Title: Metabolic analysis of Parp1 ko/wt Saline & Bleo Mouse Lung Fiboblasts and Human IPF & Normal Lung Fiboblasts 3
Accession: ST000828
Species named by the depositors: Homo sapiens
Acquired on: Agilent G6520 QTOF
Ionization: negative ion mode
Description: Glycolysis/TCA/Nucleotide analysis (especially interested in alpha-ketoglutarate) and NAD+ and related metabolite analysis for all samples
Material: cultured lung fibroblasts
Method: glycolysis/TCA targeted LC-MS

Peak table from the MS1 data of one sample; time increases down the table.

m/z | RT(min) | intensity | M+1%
818.596 | 2.28 | 8.0e2 | -
761.579 | 2.28 | 7.3e2 | -
745.503 | 2.28 | 6.7e2 | -
417.083 | 2.30 | 1.0e3 | -
885.548 | 2.30 | 7.1e2 | -
774.540 | 2.30 | 7.1e2 | -
788.539 | 2.30 | 6.6e2 | -
750.542 | 2.31 | 9.8e2 | 48
819.588 | 2.31 | 8.8e2 | -
795.550 | 2.31 | 8.5e2 | -
816.572 | 2.31 | 8.4e2 | -
285.099 | 2.31 | 8.4e2 | -
737.524 | 2.31 | 6.8e2 | 73
201.035 | 2.31 | 5.9e2 | -
858.971 | 2.31 | 5.7e2 | -
142.022 | 2.31 | 5.3e2 | -
193.050 | 2.35 | 7.7e2 | -
242.177 | 2.36 | 8.5e2 | -
968.999 | 2.36 | 7.7e2 | -
183.005 | 2.38 | 1.0e3 | -
303.232 | 2.38 | 7.8e2 | -
469.943 | 2.40 | 1.1e3 | -
1022.222 | 2.40 | 8.7e2 | -
883.189 | 2.40 | 8.0e2 | 88
709.940 | 2.40 | 7.7e2 | -
929.158 | 2.40 | 6.0e2 | -
684.606 | 2.40 | 5.9e2 | -
924.045 | 2.40 | 5.8e2 | -
1168.262 | 2.40 | 5.3e2 | -
117.017 | 2.40 | 5.0e2 | -
593.975 | 2.41 | 1.0e3 | -
779.132 | 2.41 | 9.1e2 | -
809.167 | 2.41 | 8.9e2 | -
737.141 | 2.41 | 8.8e2 | -
811.164 | 2.41 | 8.5e2 | -
853.144 | 2.41 | 7.9e2 | 61
781.115 | 2.41 | 7.3e2 | 77
942.013 | 2.41 | 6.8e2 | -
513.087 | 2.41 | 6.6e2 | -
662.130 | 2.41 | 6.5e2 | -
736.146 | 2.41 | 5.9e2 | -
797.413 | 2.41 | 5.6e2 | -
884.180 | 2.41 | 5.5e2 | -
1015.987 | 2.41 | 5.0e2 | 79
707.088 | 2.43 | 9.9e2 | -
705.099 | 2.43 | 9.6e2 | -
587.108 | 2.43 | 9.5e2 | 51
631.081 | 2.43 | 9.3e2 | -
582.959 | 2.43 | 6.2e2 | -
127.002 | 2.43 | 5.1e2 | -
92.928 | 2.45 | 1.1e3 | -
828.988 | 2.45 | 9.8e2 | -
388.830 | 2.45 | 8.7e2 | -
949.189 | 2.45 | 6.4e2 | -
927.167 | 2.45 | 6.3e2 | 80
885.975 | 2.45 | 5.1e2 | -
707.996 | 2.45 | 4.9e2 | -
663.124 | 2.46 | 1.0e3 | -
779.119 | 2.46 | 8.7e2 | -
840.006 | 2.46 | 7.6e2 | -
426.791 | 2.46 | 7.2e2 | -
807.191 | 2.46 | 6.3e2 | -
738.146 | 2.46 | 6.3e2 | -
810.174 | 2.46 | 6.2e2 | -
424.792 | 2.46 | 6.0e2 | -
735.150 | 2.48 | 9.7e2 | -
469.945 | 2.48 | 9.7e2 | -
557.066 | 2.48 | 7.3e2 | -
113.023 | 2.48 | 6.2e2 | -
1010.029 | 2.48 | 5.2e2 | -
603.958 | 2.49 | 9.8e2 | -
305.246 | 2.49 | 7.9e2 | -
112.985 | 2.49 | 7.2e2 | -
503.963 | 2.49 | 5.7e2 | -
390.828 | 2.51 | 9.7e2 | -
392.828 | 2.51 | 5.7e2 | -
882.994 | 2.53 | 5.7e2 | -
729.997 | 2.53 | 5.5e2 | -
738.527 | 2.54 | 1.1e3 | -
481.964 | 2.54 | 9.3e2 | -
724.490 | 2.54 | 8.4e2 | -
847.646 | 2.54 | 7.7e2 | -
767.539 | 2.54 | 7.6e2 | -
723.488 | 2.54 | 7.3e2 | -
821.630 | 2.54 | 6.8e2 | -
114.934 | 2.54 | 6.5e2 | -
984.998 | 2.54 | 6.2e2 | -
740.520 | 2.54 | 6.1e2 | -
849.655 | 2.54 | 5.9e2 | -
94.924 | 2.56 | 5.8e2 | -
211.133 | 2.58 | 1.0e3 | -
359.057 | 2.58 | 6.2e2 | -
249.158 | 2.58 | 5.1e2 | -
183.002 | 2.59 | 8.0e2 | -
305.011 | 2.59 | 6.4e2 | -
960.985 | 2.59 | 5.4e2 | -
243.057 | 2.59 | 5.4e2 | -
748.518 | 2.61 | 5.8e2 | -
790.563 | 2.61 | 5.2e2 | -
221.046 | 2.63 | 8.0e2 | -
174.991 | 2.63 | 7.2e2 | -
130.089 | 2.63 | 6.2e2 | -
199.168 | 2.64 | 7.4e2 | -
746.514 | 2.64 | 6.0e2 | -
194.908 | 2.66 | 7.4e2 | -
176.042 | 2.66 | 6.8e2 | -
156.987 | 2.66 | 5.2e2 | -
1092.242 | 2.68 | 8.5e2 | -
722.511 | 2.68 | 8.4e2 | -
766.532 | 2.68 | 7.4e2 | -
750.544 | 2.69 | 7.1e2 | -
724.137 | 2.69 | 6.7e2 | -
279.232 | 2.69 | 5.7e2 | -
1092.232 | 2.71 | 9.0e2 | -
748.529 | 2.71 | 7.0e2 | -
265.151 | 2.71 | 5.9e2 | -
269.247 | 2.73 | 7.5e2 | -
192.958 | 2.73 | 6.2e2 | -
1165.249 | 2.73 | 6.0e2 | 75
340.991 | 2.73 | 5.7e2 | -
195.811 | 2.73 | 5.6e2 | -
725.517 | 2.73 | 5.5e2 | -
390.829 | 2.73 | 5.2e2 | -
271.083 | 2.74 | 5.3e2 | -
209.069 | 2.78 | 6.7e2 | -
723.500 | 2.79 | 7.6e2 | -
757.970 | 2.79 | 6.2e2 | -
316.071 | 2.81 | 1.0e3 | -
724.494 | 2.81 | 8.3e2 | 71
242.062 | 2.81 | 6.3e2 | -
357.931 | 2.83 | 7.6e2 | -
177.040 | 2.83 | 5.2e2 | -
1176.233 | 2.84 | 7.5e2 | -
209.066 | 2.84 | 6.7e2 | -
138.019 | 2.84 | 6.4e2 | -
388.821 | 2.84 | 4.9e2 | -
709.940 | 2.86 | 6.3e2 | -
387.015 | 2.86 | 5.2e2 | -
253.215 | 2.88 | 1.1e3 | -
984.993 | 2.88 | 6.7e2 | -
174.990 | 2.88 | 6.5e2 | -
208.933 | 2.91 | 6.6e2 | -
265.147 | 2.93 | 5.9e2 | -
129.091 | 2.94 | 9.9e2 | -
209.072 | 2.94 | 6.2e2 | -
722.502 | 2.94 | 6.0e2 | -
712.479 | 2.96 | 6.6e2 | -
305.251 | 2.96 | 6.4e2 | -
271.087 | 2.96 | 6.3e2 | -
1008.008 | 2.98 | 9.3e2 | -
723.492 | 2.98 | 8.8e2 | -
197.807 | 2.98 | 7.7e2 | -
116.072 | 2.98 | 6.9e2 | -
183.008 | 2.98 | 5.3e2 | -
710.964 | 2.98 | 5.3e2 | -
311.163 | 3.01 | 6.9e2 | -
269.247 | 3.03 | 7.3e2 | -
469.943 | 3.03 | 5.3e2 | -
305.018 | 3.04 | 9.2e2 | -
994.030 | 3.04 | 7.6e2 | -
253.073 | 3.04 | 7.5e2 | -
989.012 | 3.04 | 5.0e2 | -
199.167 | 3.06 | 7.2e2 | -
286.103 | 3.06 | 5.9e2 | -
158.082 | 3.06 | 5.6e2 | -
233.155 | 3.06 | 5.3e2 | -
709.951 | 3.06 | 5.1e2 | -
724.483 | 3.08 | 8.5e2 | -
134.049 | 3.08 | 5.0e2 | -
303.230 | 3.09 | 6.6e2 | -
177.038 | 3.09 | 6.3e2 | -
181.006 | 3.09 | 6.2e2 | -
192.957 | 3.09 | 5.2e2 | -
158.123 | 3.11 | 5.2e2 | -
345.088 | 3.11 | 4.9e2 | -
271.157 | 3.11 | 4.9e2 | -
724.991 | 3.12 | 6.2e2 | -
305.248 | 3.12 | 5.3e2 | -
151.048 | 3.14 | 6.7e2 | -
380.993 | 3.14 | 6.6e2 | -
968.995 | 3.14 | 6.3e2 | -
293.176 | 3.14 | 6.2e2 | -
176.988 | 3.16 | 1.1e3 | -
113.021 | 3.16 | 7.5e2 | -
316.064 | 3.16 | 5.9e2 | -
130.088 | 3.17 | 6.5e2 | -
279.232 | 3.17 | 5.8e2 | -
265.009 | 3.17 | 5.2e2 | -
271.082 | 3.21 | 6.2e2 | -
116.073 | 3.21 | 5.7e2 | -
265.149 | 3.22 | 8.4e2 | -
150.934 | 3.22 | 7.7e2 | -
192.954 | 3.22 | 5.1e2 | -
709.945 | 3.24 | 5.0e2 | -
253.218 | 3.26 | 1.1e3 | -
999.011 | 3.26 | 6.9e2 | -
724.981 | 3.26 | 6.2e2 | -
242.216 | 3.27 | 5.1e2 | -
269.247 | 3.29 | 7.5e2 | -
723.486 | 3.29 | 6.1e2 | -
112.985 | 3.29 | 5.2e2 | -
195.812 | 3.31 | 6.1e2 | -
989.019 | 3.31 | 5.6e2 | -
185.152 | 3.31 | 5.4e2 | -
262.062 | 3.32 | 6.6e2 | -
417.070 | 3.32 | 6.5e2 | -
94.925 | 3.32 | 5.8e2 | -
199.170 | 3.34 | 6.7e2 | -
138.019 | 3.34 | 4.9e2 | -
137.891 | 3.36 | 1.1e3 | -
274.050 | 3.36 | 8.1e2 | -
1080.013 | 3.36 | 6.3e2 | -
152.935 | 3.39 | 6.7e2 | -
357.930 | 3.41 | 9.5e2 | -
118.970 | 3.41 | 7.1e2 | -
481.962 | 3.41 | 6.2e2 | -
768.535 | 3.41 | 5.2e2 | -
192.959 | 3.41 | 5.1e2 | -
215.033 | 3.42 | 9.2e2 | -
166.044 | 3.42 | 9.1e2 | -
286.102 | 3.42 | 6.0e2 | -
388.816 | 3.42 | 5.5e2 | -
329.089 | 3.42 | 5.1e2 | -
1006.976 | 3.44 | 5.1e2 | -
1018.221 | 3.44 | 5.0e2 | 76
293.178 | 3.46 | 9.7e2 | -
225.079 | 3.46 | 8.1e2 | -
242.175 | 3.46 | 8.0e2 | -
345.087 | 3.46 | 7.3e2 | -
116.072 | 3.46 | 5.2e2 | -
725.998 | 3.46 | 5.2e2 | -
1008.003 | 3.47 | 1.1e3 | -
152.937 | 3.47 | 5.0e2 | -
722.502 | 3.49 | 5.0e2 | -
315.075 | 3.51 | 8.2e2 | -
311.167 | 3.51 | 7.6e2 | -
269.243 | 3.51 | 6.5e2 | -
298.051 | 3.51 | 5.1e2 | -
983.281 | 3.52 | 6.8e2 | -
183.006 | 3.52 | 6.2e2 | -
311.172 | 3.52 | 5.7e2 | -
723.980 | 3.54 | 5.8e2 | 127
225.075 | 3.54 | 5.5e2 | -
721.500 | 3.56 | 7.1e2 | -
151.054 | 3.56 | 6.1e2 | -
885.986 | 3.56 | 4.9e2 | -
305.019 | 3.57 | 1.0e3 | -
593.970 | 3.57 | 6.9e2 | -
709.939 | 3.57 | 6.6e2 | -
305.246 | 3.57 | 6.0e2 | -
469.942 | 3.57 | 5.0e2 | -
241.058 | 3.59 | 7.5e2 | -
177.038 | 3.59 | 6.4e2 | -
380.981 | 3.59 | 5.2e2 | -
224.028 | 3.61 | 9.1e2 | -
725.501 | 3.64 | 7.8e2 | -
166.040 | 3.66 | 9.0e2 | -
269.248 | 3.67 | 1.0e3 | -
158.082 | 3.67 | 6.9e2 | -
712.985 | 3.69 | 5.6e2 | -
130.992 | 3.69 | 5.5e2 | -
174.990 | 3.70 | 9.0e2 | -
299.007 | 3.70 | 8.8e2 | -
156.989 | 3.70 | 5.7e2 | -
158.127 | 3.70 | 5.3e2 | -
417.073 | 3.72 | 7.7e2 | -
250.037 | 3.72 | 6.1e2 | -
215.031 | 3.74 | 9.8e2 | -
724.984 | 3.74 | 6.1e2 | -
303.228 | 3.77 | 5.6e2 | -
192.956 | 3.77 | 5.4e2 | -
195.808 | 3.77 | 5.4e2 | -
711.480 | 3.77 | 5.3e2 | -
269.247 | 3.79 | 6.3e2 | -
134.045 | 3.79 | 5.3e2 | -
711.963 | 3.79 | 4.9e2 | -
149.010 | 3.80 | 8.9e2 | -
152.932 | 3.80 | 8.9e2 | -
166.043 | 3.80 | 7.7e2 | -
112.986 | 3.80 | 6.5e2 | -
305.249 | 3.80 | 6.4e2 | -
725.991 | 3.80 | 5.5e2 | -
593.976 | 3.82 | 7.2e2 | -
858.973 | 3.82 | 6.2e2 | -
982.294 | 3.82 | 5.2e2 | -
113.020 | 3.84 | 7.4e2 | -
1176.234 | 3.84 | 6.7e2 | -
347.012 | 3.84 | 5.2e2 | -
316.062 | 3.85 | 6.7e2 | -
197.806 | 3.85 | 6.0e2 | -
726.512 | 3.85 | 5.0e2 | -
999.019 | 3.87 | 8.0e2 | -
709.946 | 3.87 | 6.1e2 | -
157.083 | 3.87 | 5.7e2 | -
185.153 | 3.87 | 5.0e2 | -
138.017 | 3.89 | 5.8e2 | -
340.988 | 3.89 | 5.5e2 | -
211.064 | 3.90 | 6.4e2 | -
314.078 | 3.92 | 1.0e3 | -
225.075 | 3.92 | 8.2e2 | -
345.086 | 3.92 | 8.0e2 | -
208.934 | 3.94 | 8.5e2 | -
250.042 | 3.97 | 6.6e2 | -
417.075 | 3.97 | 5.9e2 | -
271.087 | 3.97 | 5.9e2 | -
199.170 | 3.97 | 5.8e2 | -
311.295 | 3.99 | 8.2e2 | -
138.020 | 3.99 | 5.5e2 | -
724.978 | 4.00 | 5.6e2 | -
225.029 | 4.00 | 5.4e2 | -
828.982 | 4.02 | 5.8e2 | -
276.051 | 4.02 | 5.7e2 | -
199.168 | 4.04 | 8.2e2 | -
299.010 | 4.04 | 6.9e2 | -
232.922 | 4.04 | 5.7e2 | -
692.975 | 4.05 | 4.9e2 | -
828.992 | 4.07 | 5.8e2 | -
151.052 | 4.07 | 5.5e2 | -
347.004 | 4.09 | 5.6e2 | -
210.929 | 4.09 | 5.5e2 | -
177.039 | 4.10 | 8.4e2 | -
166.038 | 4.10 | 7.7e2 | -
262.059 | 4.10 | 6.3e2 | -
725.503 | 4.10 | 6.2e2 | -
286.102 | 4.12 | 6.3e2 | -
195.810 | 4.12 | 5.7e2 | -
167.035 | 4.12 | 5.1e2 | -
271.083 | 4.14 | 8.8e2 | -
209.070 | 4.14 | 6.2e2 | -
201.034 | 4.14 | 5.0e2 | -
941.200 | 4.14 | 4.9e2 | -
305.245 | 4.15 | 6.7e2 | -
240.060 | 4.17 | 1.1e3 | -
177.042 | 4.17 | 8.8e2 | -
150.937 | 4.17 | 7.7e2 | -
723.484 | 4.17 | 7.7e2 | 75
199.170 | 4.17 | 6.3e2 | -
724.988 | 4.17 | 5.2e2 | 55
253.077 | 4.17 | 5.1e2 | -
209.074 | 4.17 | 5.0e2 | -
250.038 | 4.19 | 6.7e2 | -
984.997 | 4.19 | 6.2e2 | -
316.066 | 4.20 | 5.2e2 | -
711.472 | 4.20 | 5.0e2 | 77
211.066 | 4.22 | 6.3e2 | -
897.019 | 4.24 | 1.1e3 | -
796.015 | 4.24 | 7.6e2 | -
828.985 | 4.24 | 7.2e2 | -
181.007 | 4.24 | 6.8e2 | -
241.055 | 4.24 | 6.1e2 | -
242.216 | 4.24 | 5.5e2 | -
1031.015 | 4.25 | 9.4e2 | -
347.010 | 4.25 | 7.4e2 | -
340.991 | 4.25 | 6.9e2 | -
709.939 | 4.25 | 6.7e2 | -
173.957 | 4.25 | 5.0e2 | -
315.076 | 4.27 | 5.9e2 | -
279.228 | 4.27 | 5.4e2 | -
314.074 | 4.28 | 6.3e2 | -
270.252 | 4.30 | 6.1e2 | -
724.491 | 4.33 | 9.0e2 | -
149.011 | 4.33 | 7.0e2 | -
435.081 | 4.33 | 6.4e2 | -
715.977 | 4.35 | 7.9e2 | -
112.984 | 4.35 | 6.4e2 | -
151.047 | 4.35 | 5.0e2 | -
242.176 | 4.37 | 7.5e2 | -
299.002 | 4.37 | 7.2e2 | -
311.168 | 4.37 | 6.6e2 | -
152.935 | 4.37 | 5.6e2 | -
1005.008 | 4.37 | 5.0e2 | -
263.054 | 4.38 | 9.4e2 | -
316.063 | 4.38 | 7.2e2 | -
351.219 | 4.40 | 6.0e2 | -
279.228 | 4.42 | 6.2e2 | -
142.021 | 4.42 | 5.0e2 | -
156.989 | 4.43 | 5.3e2 | -
884.013 | 4.45 | 6.2e2 | -
723.486 | 4.45 | 5.4e2 | -
225.078 | 4.47 | 6.8e2 | -
286.101 | 4.47 | 6.7e2 | -
138.019 | 4.47 | 5.6e2 | -
984.992 | 4.47 | 4.9e2 | -
130.087 | 4.48 | 8.7e2 | -
298.998 | 4.48 | 7.3e2 | -
257.236 | 4.48 | 7.0e2 | -
135.000 | 4.48 | 5.4e2 | -
303.232 | 4.48 | 5.2e2 | -
113.022 | 4.52 | 6.3e2 | -
185.155 | 4.52 | 5.3e2 | -
380.985 | 4.52 | 4.9e2 | -
209.069 | 4.53 | 6.8e2 | -
713.490 | 4.53 | 5.4e2 | -
417.072 | 4.55 | 7.2e2 | -
183.004 | 4.57 | 8.0e2 | -
1010.019 | 4.57 | 5.8e2 | -
156.992 | 4.57 | 5.2e2 | -
94.924 | 4.58 | 6.4e2 | -
1006.980 | 4.60 | 5.9e2 | -
345.089 | 4.62 | 5.0e2 | -
